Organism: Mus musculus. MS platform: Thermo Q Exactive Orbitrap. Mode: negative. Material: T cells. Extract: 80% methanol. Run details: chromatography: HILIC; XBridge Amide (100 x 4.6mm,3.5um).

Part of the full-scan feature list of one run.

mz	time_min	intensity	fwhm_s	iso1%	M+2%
222.6726	12.54	2.3e5	21	-	-
862.0115	12.54	2.1e5	36	-	-
799.0517	12.54	2.0e5	36	-	-
304.4677	12.54	1.8e5	20	-	-
493.9937	12.54	1.6e5	38	-	-
97.0265	12.54	1.4e5	26	-	-
858.0175	12.54	1.4e5	16	-	-
663.0481	12.54	1.1e5	49	-	-
386.2324	12.54	1.0e5	11	-	-
227.1400	12.54	7.2e4	467	-	-
110.0247	12.54	6.5e4	10	-	-
635.0170	12.56	2.4e5	49	-	-
169.0120	12.56	1.4e5	16	-	-
304.9632	12.56	1.1e5	28	-	-
223.0585	12.56	1.1e5	67	-	-
696.9940	12.56	9.0e4	18	-	-
791.9877	12.59	1.6e5	21	-	-
142.9958	12.59	1.5e5	51	-	-
717.0195	12.59	9.0e4	38	-	-
88.5637	12.59	8.9e4	20	-	-
787.9934	12.59	7.5e4	16	-	-
838.0495	12.62	4.8e5	33	59	-
604.0148	12.62	4.6e5	36	50	-
305.0374	12.62	4.1e5	34	-	-
797.5484	12.62	3.6e5	15	-	-
387.0524	12.62	3.3e5	54	-	-
387.0003	12.62	3.2e5	48	-	-
82.0034	12.62	2.5e5	15	-	-
616.4992	12.62	2.5e5	31	-	-
428.0223	12.62	2.4e5	44	-	-
387.0472	12.62	1.9e5	11	-	-
76.2576	12.62	1.8e5	57	-	-
79.4520	12.62	1.8e5	16	-	-
553.9892	12.62	1.4e5	51	-	-
305.1647	12.62	1.3e5	43	-	-
891.5343	12.62	1.1e5	13	-	-
614.9886	12.62	1.0e5	30	-	-
139.6454	12.62	9.5e4	62	-	-
651.0127	12.62	8.1e4	20	-	-
117.2595	12.62	6.8e4	10	-	-
88.5627	12.62	6.3e4	31	-	-
553.0108	12.64	4.6e5	56	20	-
455.0135	12.64	3.4e5	48	-	-
526.9874	12.64	3.3e5	18	-	-
61.2273	12.64	2.9e5	34	-	-
608.9910	12.64	2.9e5	30	-	-
70.3401	12.64	2.6e5	34	-	-
645.5200	12.64	2.5e5	34	-	-
376.0969	12.64	2.2e5	48	-	-
70.3390	12.64	1.5e5	36	-	-
739.5045	12.64	1.4e5	30	-	-
96.7584	12.64	1.2e5	48	-	-
446.9819	12.64	1.0e5	46	-	-
185.0429	12.64	7.7e4	20	-	-
374.0052	12.64	6.4e4	15	-	-
113.0357	12.64	5.8e4	193	-	-
305.0414	12.67	4.6e5	59	-	-
141.0374	12.67	4.6e5	10	-	-
294.0936	12.67	3.9e5	67	-	-
141.0276	12.67	3.7e5	18	-	-
537.0157	12.67	3.4e5	39	-	-
727.5239	12.67	2.8e5	31	68	-
499.0395	12.67	2.6e5	46	-	-
140.6666	12.67	2.6e5	20	-	-
764.0320	12.67	1.5e5	13	-	-
304.8775	12.67	1.5e5	10	-	-
79.4507	12.67	1.1e5	36	-	-
184.0228	12.67	9.5e4	10	-	-
223.3702	12.70	3.9e5	16	-	-
602.4852	12.70	3.0e5	10	-	-
222.6685	12.70	2.9e5	10	-	-
305.5831	12.70	2.5e5	11	-	-
690.9969	12.70	2.2e5	33	-	-
304.4615	12.70	1.9e5	13	-	-
684.4913	12.70	1.5e5	8	-	-
891.0302	12.70	1.5e5	31	-	-
563.0139	12.70	1.5e5	34	-	-
88.9363	12.70	1.2e5	31	-	-
411.9911	12.70	1.1e5	56	-	-
653.0046	12.70	9.1e4	21	-	-
586.9744	12.70	7.1e4	31	-	-
180.0878	12.73	3.5e5	269	-	-
520.4813	12.73	3.4e5	10	-	-
561.4840	12.73	2.8e5	10	-	-
643.4889	12.73	2.4e5	8	-	-
143.0233	12.73	1.6e5	26	-	-
130.2431	12.73	1.5e5	41	-	-
735.9437	12.73	1.3e5	13	-	-
129.9315	12.73	1.1e5	21	-	-
532.9830	12.73	7.6e4	8	-	-
569.0072	12.73	7.2e4	10	-	-
512.9861	12.73	6.8e4	26	-	-
187.1086	12.73	6.5e4	15	-	-
713.9624	12.75	4.0e5	12	29	-
479.4801	12.75	3.3e5	12	31	-
438.4787	12.75	2.4e5	10	-	-
531.4725	12.75	1.3e5	8	-	-
817.9481	12.75	1.3e5	8	-	-
795.9645	12.75	1.3e5	8	-	-
222.9318	12.75	1.2e5	8	-	-
365.0322	12.75	1.0e5	7	-	-
613.4782	12.75	9.5e4	8	-	-
520.9829	12.75	8.9e4	12	-	-
60.0190	12.75	4.4e4	10	-	-
78.9592	12.78	3.7e5	8	-	-
360.9898	12.78	1.7e5	13	-	-
572.4750	12.78	1.2e5	7	-	-
299.0061	12.78	1.2e5	13	-	-
490.4713	12.78	1.1e5	13	-	-
508.9638	12.78	9.3e4	25	-	-
130.0475	12.78	8.1e4	35	-	-
119.0171	12.81	4.3e5	10	-	-
122.0223	12.81	3.5e5	71	-	-
328.9846	12.81	2.7e5	13	-	-
123.0564	12.81	1.1e5	606	-	-
691.9685	12.81	8.5e4	10	-	-
264.4739	12.81	7.4e4	20	-	-
256.2361	12.81	6.6e4	331	-	-
227.0049	12.81	6.2e4	7	-	-
426.9619	12.81	6.0e4	8	-	-
190.0721	12.81	5.2e4	58	-	-
653.9393	12.81	4.8e4	10	-	-
450.9799	12.81	4.8e4	13	-	-
60.0199	12.81	4.3e4	12	-	-
263.4750	12.84	4.7e5	24	23	-
246.9810	12.84	3.5e5	18	-	-
222.0981	12.84	1.4e5	425	-	-
283.0287	12.84	9.4e4	20	-	-
368.9772	12.84	6.7e4	12	-	-
286.9737	12.84	4.9e4	19	-	-
449.4697	12.84	4.8e4	7	-	-
193.0717	12.84	4.3e4	19	-	-
217.0029	12.86	2.7e5	51	-	-
289.1151	12.86	1.4e5	10	-	-
609.9635	12.86	1.4e5	18	43	-
588.9817	12.86	4.7e4	25	-	-
344.9586	12.86	4.3e4	27	-	-
196.9944	12.86	3.0e4	8	-	-
223.1087	12.86	3.0e4	7	-	-
134.0472	12.89	2.6e5	268	-	-
172.9579	12.89	1.5e5	8	-	-
154.0619	12.89	1.2e5	13	-	-
89.0476	12.89	1.0e5	28	-	-
538.9604	12.89	9.3e4	12	-	-
130.1271	12.89	8.4e4	55	-	-
208.9344	12.89	4.6e4	10	-	-
232.9787	12.89	4.4e4	8	-	-
516.9729	12.89	4.0e4	19	-	-
146.9833	12.89	3.4e4	20	-	-
308.4910	12.89	3.4e4	13	-	-
173.0042	12.92	4.2e4	10	-	-
130.9572	12.92	4.1e4	8	-	-
224.1039	12.92	3.9e4	20	-	-
141.0662	12.92	3.9e4	15	-	-
130.0820	12.95	1.8e5	17	-	-
402.0111	12.95	1.2e5	22	14	-
543.9438	12.95	1.0e5	22	-	-
294.4846	12.95	9.9e4	20	-	-
565.9269	12.95	9.3e4	15	-	-
282.9575	12.95	7.1e4	24	-	-
301.4745	12.95	7.0e4	19	-	-
647.9314	12.95	5.3e4	20	-	-
116.9286	12.95	5.0e4	8	-	-
156.9976	12.95	4.9e4	24	-	-
174.9925	12.95	3.8e4	89	-	-
590.9523	12.95	3.7e4	12	-	-
181.0912	12.95	2.9e4	63	-	-
260.9756	12.98	1.3e5	39	-	-
319.0436	12.98	5.7e4	17	-	-
589.9788	12.98	3.2e4	20	-	-
167.0826	12.98	2.3e4	24	-	-
182.0572	12.98	2.2e4	15	-	-
94.0298	12.98	2.1e4	12	-	-
116.0758	13.00	8.5e4	17	-	-
130.1037	13.00	6.7e4	17	-	-
318.5122	13.00	4.7e4	19	-	-
119.0391	13.00	4.7e4	38	-	-
89.0164	13.00	3.0e4	13	-	-
179.0825	13.00	2.9e4	17	-	-
118.0410	13.00	2.7e4	50	-	-
273.0223	13.00	2.6e4	14	-	-
225.1247	13.00	2.2e4	8	-	-
587.9797	13.03	1.8e5	22	-	-
259.0220	13.03	8.2e4	25	-	-
152.0467	13.03	2.7e4	19	-	-
116.0435	13.03	2.4e4	17	-	-
163.0804	13.06	4.0e4	20	-	-
112.0517	13.06	3.4e4	72	-	-
160.0404	13.06	2.7e4	43	-	-
222.9370	13.06	2.7e4	14	-	-
124.0506	13.06	2.3e4	27	-	-
130.0510	13.09	2.7e5	8	8	-
89.0148	13.09	6.6e4	20	-	-
150.0311	13.09	3.4e4	183	-	-
234.0981	13.09	2.9e4	114	-	-
149.0245	13.09	2.6e4	138	-	-
112.0040	13.09	2.5e4	32	-	-
78.9592	13.17	5.0e5	25	-	-
89.0470	13.17	1.1e5	19	-	-
129.0192	13.17	8.9e4	20	-	-
